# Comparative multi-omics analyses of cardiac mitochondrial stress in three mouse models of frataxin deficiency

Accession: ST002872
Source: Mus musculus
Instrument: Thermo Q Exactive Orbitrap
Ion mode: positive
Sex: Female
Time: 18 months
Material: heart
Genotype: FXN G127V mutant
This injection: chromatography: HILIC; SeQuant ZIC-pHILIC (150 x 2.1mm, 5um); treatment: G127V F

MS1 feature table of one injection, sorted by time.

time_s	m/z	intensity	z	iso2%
6	181.015	1.6e5	-	-
24	140.071	3.8e4	-	-
24	81.047	3.6e4	-	-
30	146.019	1.2e5	-	-
31	229.155	6.4e4	-	-
32	132.077	1.9e5	1	-
34	204.123	8.1e4	-	-
43	186.995	2.2e5	-	-
43	202.969	3.3e4	-	-
52	277.922	3.5e4	-	-
56	366.949	3.4e4	-	-
64	114.063	5.3e4	-	-
70	319.055	3.2e4	-	-
76	114.070	4.8e4	-	-
80	104.992	3.1e5	-	-
80	268.998	2.2e5	-	-
80	146.019	1.3e5	-	-
80	74.071	9.1e4	-	-
81	152.022	5.0e4	-	-
89	165.926	4.5e4	-	-
93	169.986	4.0e4	-	-
105	114.063	4.4e4	-	-
105	81.047	3.2e4	-	-
106	721.507	4.2e4	-	-
107	680.481	1.6e5	1	-
107	663.454	1.2e5	-	-
107	708.513	8.0e4	1	-
107	576.333	6.0e4	-	-
107	531.274	4.5e4	-	-
109	578.437	1.2e5	2	-
109	607.458	1.0e5	2	-
109	636.479	1.0e5	2	-
109	548.301	8.6e4	-	-
109	665.500	6.6e4	2	-
109	559.393	6.6e4	-	-
109	637.305	6.5e4	-	-
109	853.586	5.4e4	-	-
109	795.545	4.6e4	-	-
109	94.291	4.3e4	-	-
109	482.860	4.2e4	-	-
